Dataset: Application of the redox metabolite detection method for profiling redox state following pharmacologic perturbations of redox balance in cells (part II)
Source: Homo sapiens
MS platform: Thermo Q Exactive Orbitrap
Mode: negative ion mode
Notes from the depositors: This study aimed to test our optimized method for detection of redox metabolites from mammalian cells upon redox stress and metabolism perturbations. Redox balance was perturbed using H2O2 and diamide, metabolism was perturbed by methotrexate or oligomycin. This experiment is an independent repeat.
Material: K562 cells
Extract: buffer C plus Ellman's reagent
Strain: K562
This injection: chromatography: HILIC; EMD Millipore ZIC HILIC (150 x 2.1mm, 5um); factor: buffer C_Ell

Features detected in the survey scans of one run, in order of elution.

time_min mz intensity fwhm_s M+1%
19.42 575.789 5.6e4 5 -
19.44 416.843 6.4e5 7 7
19.44 456.835 3.3e5 8 -
19.45 310.878 7.4e5 8 4
19.45 350.871 6.2e5 8 5
19.45 160.949 4.7e5 7 -
19.45 94.993 4.0e5 22 -
19.45 472.809 2.6e5 6 -
19.45 538.780 1.8e5 7 -
19.45 644.747 1.5e5 5 -
19.45 424.830 1.4e5 6 26
19.45 578.774 1.3e5 7 -
19.45 363.860 1.1e5 5 26
19.45 383.857 6.8e4 7 -
19.45 371.847 5.9e4 6 -
19.45 325.185 5.8e4 31 -
19.47 432.817 3.9e5 7 9
19.47 594.748 9.0e4 5 -
19.47 660.721 7.7e4 4 -
19.49 326.852 6.6e5 8 3
19.49 366.845 4.5e5 7 4
19.49 448.790 3.6e5 7 7
19.49 488.783 2.1e5 7 -
19.49 554.756 1.8e5 5 -
19.49 440.804 9.8e4 4 -
19.49 610.724 8.1e4 6 -
19.49 676.697 8.0e4 5 -
19.51 570.730 1.5e5 7 -
19.51 692.671 8.1e4 4 -
19.53 260.880 1.0e6 10 3
19.53 94.981 7.6e5 44 -
19.53 118.958 5.3e5 9 -
19.53 382.819 4.1e5 8 3
19.53 464.764 2.9e5 8 8
19.53 200.942 2.6e5 20 -
19.53 586.703 1.6e5 6 -
19.53 504.757 1.6e5 5 -
19.53 178.934 1.1e5 13 -
19.53 626.698 6.5e4 7 -
19.53 522.729 6.5e4 7 -
